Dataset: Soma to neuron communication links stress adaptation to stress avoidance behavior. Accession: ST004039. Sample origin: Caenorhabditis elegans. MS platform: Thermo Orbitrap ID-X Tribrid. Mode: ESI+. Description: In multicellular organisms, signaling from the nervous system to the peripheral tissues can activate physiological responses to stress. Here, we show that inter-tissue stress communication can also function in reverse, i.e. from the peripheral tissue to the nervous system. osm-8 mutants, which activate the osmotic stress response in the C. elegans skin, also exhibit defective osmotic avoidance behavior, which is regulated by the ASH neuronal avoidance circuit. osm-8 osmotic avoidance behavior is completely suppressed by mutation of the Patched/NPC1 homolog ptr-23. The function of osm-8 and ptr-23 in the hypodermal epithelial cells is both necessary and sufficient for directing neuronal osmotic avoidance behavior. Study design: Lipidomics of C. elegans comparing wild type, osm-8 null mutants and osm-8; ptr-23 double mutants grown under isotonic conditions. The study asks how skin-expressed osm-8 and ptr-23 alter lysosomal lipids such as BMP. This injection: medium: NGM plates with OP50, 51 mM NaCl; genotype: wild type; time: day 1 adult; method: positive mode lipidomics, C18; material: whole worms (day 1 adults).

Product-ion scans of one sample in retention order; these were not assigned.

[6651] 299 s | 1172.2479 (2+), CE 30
<peaks>
166.1596: 13
168.3767: 5
184.1693: 32
202.1073: 18
216.1230: 18
284.1870: 6
285.1820: 14
298.1986: 7
327.8986: 4
367.2569: 6
385.2715: 13
485.2858: 5
581.3841: 6
923.6016: 6
980.1319: 7
1022.1446: 6
1065.6844: 5
1122.2025: 9
1172.2476: 100
2122.9702: 5
2160.3506: 7
</peaks>

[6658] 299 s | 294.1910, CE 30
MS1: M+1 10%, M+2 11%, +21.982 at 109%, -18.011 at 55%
<peaks>
52.1894: 79
60.1582: 88
78.2964: 100
100.8407: 91
116.8598: 86
</peaks>

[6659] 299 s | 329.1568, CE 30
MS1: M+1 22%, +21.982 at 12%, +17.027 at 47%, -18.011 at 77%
<peaks>
53.8152: 46
54.2164: 49
60.5001: 57
62.4261: 47
109.3302: 48
123.4877: 49
128.2831: 47
149.5653: 55
158.4163: 46
245.0185: 50
252.7708: 48
329.1567: 100
</peaks>

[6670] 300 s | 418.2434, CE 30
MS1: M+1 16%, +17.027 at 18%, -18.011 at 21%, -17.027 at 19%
<peaks>
59.0604: 45
74.0964: 52
88.1122: 100
123.0793: 38
322.2184: 35
</peaks>

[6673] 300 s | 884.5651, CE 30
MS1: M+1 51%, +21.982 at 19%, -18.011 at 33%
<peaks>
124.1470: 1
124.9999: 3
146.9817: 5
184.0730: 100
185.0770: 3
210.1478: 1
216.0970: 1
508.3441: 2
538.8322: 1
655.4382: 4
683.4659: 2
701.4766: 6
779.4224: 3
</peaks>

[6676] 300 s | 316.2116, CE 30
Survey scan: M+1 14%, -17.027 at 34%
<peaks>
54.0269: 60
57.8350: 56
111.0439: 99
316.2092: 100
</peaks>

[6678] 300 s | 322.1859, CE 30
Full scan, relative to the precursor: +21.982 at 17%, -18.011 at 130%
<peaks>
54.7192: 82
55.6377: 93
68.7907: 94
81.5414: 78
98.1270: 100
107.1571: 94
275.1015: 93
</peaks>

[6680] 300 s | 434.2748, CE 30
<peaks>
88.1123: 100
105.9208: 43
109.0654: 56
160.1913: 45
174.8658: 44
391.1914: 52
</peaks>

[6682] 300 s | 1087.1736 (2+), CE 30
<peaks>
166.1593: 33
202.1077: 25
216.1228: 88
217.1280: 14
260.1502: 20
284.1861: 15
285.1825: 22
298.2000: 43
367.2585: 14
485.2882: 14
499.3015: 20
555.8484: 12
581.3828: 22
696.9348: 14
838.5240: 12
839.0330: 13
880.0680: 19
980.1072: 17
980.6299: 25
1087.1895: 100
1309.7977: 19
1592.9711: 17
</peaks>

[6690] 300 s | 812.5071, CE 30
<peaks>
86.0965: 3
98.0714: 1
104.1065: 2
124.9997: 2
153.9694: 1
180.8469: 1
184.0732: 100
185.0772: 3
289.8177: 2
320.0723: 1
341.3055: 2
467.4507: 1
</peaks>

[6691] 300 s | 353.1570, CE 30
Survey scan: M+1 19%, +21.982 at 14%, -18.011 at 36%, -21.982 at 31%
<peaks>
97.0646: 54
109.1012: 72
127.0230: 68
265.1420: 93
353.1548: 100
</peaks>

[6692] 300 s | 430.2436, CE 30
<peaks>
50.9554: 37
74.0962: 32
84.0583: 37
88.1120: 100
331.1938: 35
</peaks>

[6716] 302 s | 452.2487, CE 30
<peaks>
53.7531: 71
55.6079: 80
56.6635: 73
87.9994: 77
170.3599: 100
239.1503: 86
447.4025: 80
</peaks>

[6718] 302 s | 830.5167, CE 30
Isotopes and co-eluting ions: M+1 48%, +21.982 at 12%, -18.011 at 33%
<peaks>
124.9998: 2
129.0522: 1
184.0732: 100
185.0781: 2
478.7431: 1
501.7397: 2
620.3935: 2
621.4030: 1
647.4728: 3
</peaks>

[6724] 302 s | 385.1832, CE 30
<peaks>
52.9171: 45
97.0643: 76
109.0645: 100
123.0416: 59
324.8706: 51
</peaks>

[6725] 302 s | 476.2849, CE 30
<peaks>
54.9434: 54
59.0606: 52
79.0829: 45
88.1121: 81
99.0442: 100
</peaks>

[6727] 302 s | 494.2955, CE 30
<peaks>
97.0649: 62
102.0912: 80
102.1277: 100
123.1171: 61
123.8818: 47
202.1073: 57
</peaks>

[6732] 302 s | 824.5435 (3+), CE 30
<peaks>
184.0732: 100
185.0772: 3
202.1079: 2
467.3487: 1
476.3149: 1
517.3498: 1
618.4077: 1
723.4818: 2
778.5002: 3
790.5371: 2
806.5574: 2
824.5442: 7
1143.7197: 2
1144.2297: 2
</peaks>

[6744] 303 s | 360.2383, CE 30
<peaks>
52.9767: 47
68.9087: 50
74.0968: 56
79.0131: 55
86.0209: 53
88.1116: 100
99.0442: 59
315.7148: 57
</peaks>

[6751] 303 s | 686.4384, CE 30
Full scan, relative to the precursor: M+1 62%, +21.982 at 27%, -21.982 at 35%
<peaks>
92.9515: 31
184.0729: 67
226.2133: 35
361.1597: 32
527.4131: 32
545.4243: 100
</peaks>

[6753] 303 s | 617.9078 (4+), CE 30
<peaks>
184.0735: 19
202.1086: 22
221.9567: 8
334.7284: 27
335.2284: 13
476.3147: 14
485.2852: 11
506.6666: 20
506.9955: 11
580.8523: 8
585.3707: 13
601.3978: 17
617.9081: 100
718.4710: 14
719.4604: 9
762.1480: 18
762.4900: 11
1135.8760: 9
1145.5764: 10
</peaks>

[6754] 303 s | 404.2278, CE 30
<peaks>
88.1120: 100
96.0125: 53
96.9466: 47
97.0649: 68
99.0439: 56
117.8807: 51
118.9380: 59
211.2278: 56
</peaks>

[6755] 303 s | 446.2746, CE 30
<peaks>
59.0606: 28
88.1121: 100
102.1276: 25
306.1225: 24
</peaks>

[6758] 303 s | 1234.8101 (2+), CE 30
<peaks>
184.1698: 14
202.1083: 10
285.1803: 6
367.2581: 6
385.2693: 21
386.2738: 5
467.3504: 11
485.2834: 6
617.9110: 6
668.4443: 7
851.5449: 5
901.0886: 5
901.5804: 7
942.1178: 5
1043.1862: 8
1084.2134: 5
1234.8135: 100
1599.9974: 5
1719.0675: 6
2002.2896: 6
2285.4626: 11
2286.4199: 9
</peaks>

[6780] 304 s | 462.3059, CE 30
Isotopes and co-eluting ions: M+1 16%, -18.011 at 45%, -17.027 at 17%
<peaks>
52.9480: 25
59.0604: 32
88.1119: 100
102.1281: 35
136.9271: 29
204.0211: 25
</peaks>

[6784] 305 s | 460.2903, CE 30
<peaks>
50.0516: 46
88.1123: 89
102.1278: 53
119.0860: 100
299.9801: 50
</peaks>

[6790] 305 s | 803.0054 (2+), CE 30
<peaks>
184.0521: 3
184.0731: 100
185.0767: 10
186.0781: 5
413.2648: 11
554.3560: 3
619.4351: 6
620.4368: 3
743.4283: 3
744.4077: 2
803.0007: 2
1139.0260: 3
1363.3394: 2
1404.3839: 2
</peaks>

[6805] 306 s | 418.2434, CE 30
<peaks>
88.1126: 56
97.0644: 35
120.0808: 79
180.1022: 100
</peaks>

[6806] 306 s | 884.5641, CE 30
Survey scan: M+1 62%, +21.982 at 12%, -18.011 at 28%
<peaks>
124.9999: 3
140.8229: 1
146.9818: 2
154.1549: 1
161.1164: 2
184.0425: 2
184.0731: 100
298.1612: 1
519.2604: 1
655.4398: 2
701.4762: 3
722.1791: 1
</peaks>

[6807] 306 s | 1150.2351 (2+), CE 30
<peaks>
166.1593: 15
202.1063: 13
216.1227: 28
284.1844: 6
285.1793: 14
298.2006: 12
302.1967: 5
367.2574: 6
385.2696: 12
467.3471: 5
499.3000: 6
568.3598: 5
617.9049: 5
650.4367: 5
801.0308: 6
817.5175: 5
999.6429: 6
1042.6718: 5
1150.2340: 100
1435.8933: 6
1549.9185: 6
2003.2784: 5
</peaks>

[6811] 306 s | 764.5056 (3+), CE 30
<peaks>
166.1589: 9
184.0731: 100
185.0773: 8
202.1072: 22
216.1228: 37
284.1860: 12
285.1811: 8
426.2735: 8
432.7838: 11
476.3204: 9
485.2850: 13
533.3350: 8
617.9030: 8
695.4532: 9
766.8258: 51
767.1584: 83
767.4942: 83
767.8203: 29
768.4673: 9
868.5484: 8
982.5891: 8
1058.6605: 15
</peaks>

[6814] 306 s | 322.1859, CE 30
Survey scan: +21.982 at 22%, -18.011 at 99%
<peaks>
52.1990: 85
54.6077: 95
61.3767: 100
66.5497: 98
200.4023: 97
</peaks>

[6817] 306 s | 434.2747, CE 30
<peaks>
59.0605: 96
74.9917: 94
101.0608: 84
109.1018: 100
149.0239: 96
363.0249: 83
</peaks>

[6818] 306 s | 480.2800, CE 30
<peaks>
88.1122: 100
113.0584: 49
308.3307: 87
326.3398: 44
</peaks>

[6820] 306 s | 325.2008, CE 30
<peaks>
73.6555: 100
79.8054: 85
123.0802: 95
135.2782: 98
163.5406: 99
321.4643: 90
</peaks>

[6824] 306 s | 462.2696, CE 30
<peaks>
88.1120: 100
102.1274: 50
123.1157: 41
124.9462: 31
384.0340: 34
402.3381: 52
</peaks>

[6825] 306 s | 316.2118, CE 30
<peaks>
55.4434: 45
58.3982: 49
87.8482: 40
96.3875: 41
102.0913: 100
102.1920: 49
316.2150: 67
</peaks>

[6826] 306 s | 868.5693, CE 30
<peaks>
184.0731: 100
185.0771: 2
216.1226: 2
618.3772: 2
685.4725: 2
720.8519: 1
868.5659: 2
</peaks>

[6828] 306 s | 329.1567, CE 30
<peaks>
55.4278: 97
87.1309: 93
94.0963: 94
97.8615: 97
116.6297: 100
322.5550: 100
</peaks>

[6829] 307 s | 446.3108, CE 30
<peaks>
59.0602: 41
88.1120: 100
127.8256: 27
162.7973: 30
</peaks>

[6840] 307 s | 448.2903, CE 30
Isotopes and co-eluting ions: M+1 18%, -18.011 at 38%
<peaks>
59.0603: 31
73.0308: 24
88.1120: 100
88.9164: 22
</peaks>

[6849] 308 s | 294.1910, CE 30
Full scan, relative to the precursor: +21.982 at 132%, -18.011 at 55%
<peaks>
56.2206: 83
78.0936: 74
130.2469: 73
135.5632: 97
136.5112: 100
</peaks>

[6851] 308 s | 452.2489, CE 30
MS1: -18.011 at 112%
<peaks>
57.3687: 88
99.5801: 100
275.5956: 95
303.3245: 94
367.0009: 82
</peaks>

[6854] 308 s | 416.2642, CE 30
<peaks>
59.1668: 35
79.0562: 42
88.1118: 100
165.5856: 40
234.8966: 34
</peaks>

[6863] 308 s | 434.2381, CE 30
<peaks>
74.0965: 49
78.0803: 32
88.1120: 100
149.0243: 51
414.0307: 33
</peaks>

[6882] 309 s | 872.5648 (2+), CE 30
<peaks>
184.0731: 100
185.0765: 3
258.6656: 2
712.4559: 3
872.5649: 10
</peaks>

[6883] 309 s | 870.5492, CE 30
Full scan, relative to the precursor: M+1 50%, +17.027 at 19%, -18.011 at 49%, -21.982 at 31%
<peaks>
125.0004: 3
184.0731: 100
185.0773: 4
204.9157: 2
422.7099: 2
432.9983: 2
620.3860: 2
687.4991: 3
</peaks>

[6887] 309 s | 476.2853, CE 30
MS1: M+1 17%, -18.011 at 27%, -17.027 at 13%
<peaks>
57.0872: 61
59.0605: 75
69.0037: 69
88.1118: 100
108.0996: 81
311.3731: 82
444.4648: 69
</peaks>

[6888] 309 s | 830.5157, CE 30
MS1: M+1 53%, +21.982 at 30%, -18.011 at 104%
<peaks>
91.0541: 2
144.1017: 3
184.0732: 100
185.0773: 4
236.9897: 2
341.7289: 2
647.4626: 16
686.4054: 2
771.4540: 3
</peaks>

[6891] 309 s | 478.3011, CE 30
<peaks>
59.0604: 4
59.2572: 3
59.6219: 3
60.2585: 3
75.8067: 3
88.1118: 100
156.8906: 4
193.5293: 3
</peaks>

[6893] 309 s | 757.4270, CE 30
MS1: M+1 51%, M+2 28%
<peaks>
119.0859: 9
123.1173: 7
184.0732: 100
616.5009: 7
703.6685: 6
</peaks>

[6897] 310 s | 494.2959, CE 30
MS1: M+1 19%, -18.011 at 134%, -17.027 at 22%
<peaks>
62.0688: 53
97.0651: 62
99.0433: 59
102.0914: 55
102.1278: 100
123.1166: 96
202.1075: 91
276.2651: 57
369.1135: 55
433.9994: 52
</peaks>

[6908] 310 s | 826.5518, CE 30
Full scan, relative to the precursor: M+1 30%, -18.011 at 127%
<peaks>
103.0786: 1
124.9998: 3
184.0730: 100
185.0765: 13
186.0765: 4
313.0164: 1
326.6697: 1
662.5917: 1
770.3450: 1
780.4957: 1
</peaks>

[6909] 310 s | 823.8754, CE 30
<peaks>
102.0911: 12
123.1165: 5
124.9994: 2
166.1583: 3
184.0731: 100
184.1689: 4
185.0767: 1
202.1072: 7
284.1853: 2
285.1814: 4
302.1955: 1
375.7654: 1
385.2712: 2
476.3152: 3
485.2849: 3
567.3651: 1
568.3654: 1
617.9044: 2
618.4128: 1
723.1456: 1
778.5038: 2
823.8711: 4
</peaks>

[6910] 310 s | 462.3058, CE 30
<peaks>
71.0813: 41
88.1117: 100
101.9102: 50
189.1554: 57
299.0533: 44
343.8912: 44
402.3362: 69
</peaks>

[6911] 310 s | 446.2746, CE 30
<peaks>
88.1120: 100
96.4911: 29
168.5220: 24
208.3992: 24
245.9512: 26
265.0759: 25
</peaks>

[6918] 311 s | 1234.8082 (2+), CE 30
<peaks>
184.1694: 20
202.1075: 9
284.1849: 5
285.1806: 9
302.1960: 5
367.2597: 7
385.2705: 14
467.3487: 7
668.4470: 7
750.5203: 5
942.6317: 5
1042.6813: 6
1043.1783: 6
1083.7203: 6
1084.2124: 8
1184.7683: 5
1234.8132: 100
1719.0883: 6
2002.2795: 7
2284.4377: 5
2285.4463: 7
2286.4668: 5
</peaks>

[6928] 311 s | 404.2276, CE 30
<peaks>
58.5429: 31
61.0726: 39
88.1120: 100
109.1002: 36
115.6492: 42
116.1683: 33
130.6906: 39
</peaks>

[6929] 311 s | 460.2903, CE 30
<peaks>
68.9693: 42
88.1119: 92
101.9183: 61
102.1275: 48
116.9006: 49
119.0848: 100
123.1166: 86
184.1332: 58
202.1073: 95
336.1850: 53
</peaks>

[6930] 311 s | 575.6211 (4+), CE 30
<peaks>
202.1072: 42
216.1233: 44
284.1852: 10
284.6841: 14
285.1829: 20
334.7283: 19
335.2304: 10
391.7451: 24
412.2733: 12
426.2715: 13
485.2866: 22
506.6676: 11
522.3438: 12
526.3281: 10
567.3704: 15
575.6213: 100
585.3758: 20
668.4197: 10
668.7649: 10
705.7835: 10
718.4600: 11
775.4792: 14
</peaks>

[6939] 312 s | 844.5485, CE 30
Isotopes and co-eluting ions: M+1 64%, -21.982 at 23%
<peaks>
124.9999: 2
184.0732: 100
185.0764: 3
661.4689: 1
844.5396: 2
</peaks>

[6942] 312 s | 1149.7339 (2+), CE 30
<peaks>
166.1588: 22
184.1693: 14
202.1071: 29
216.1228: 63
284.1846: 11
285.1805: 23
298.2014: 19
367.2583: 13
385.2700: 22
467.3497: 9
485.2859: 13
499.3017: 20
568.3576: 9
581.3791: 8
768.4673: 9
901.5812: 9
1043.1599: 9
1051.6528: 8
1149.7358: 100
1718.1107: 8
1719.1019: 8
2002.2930: 8
</peaks>

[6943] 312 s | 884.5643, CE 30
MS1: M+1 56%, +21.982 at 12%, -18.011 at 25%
<peaks>
124.9996: 2
184.0730: 100
185.0768: 1
353.0245: 1
446.2243: 1
884.5580: 2
</peaks>
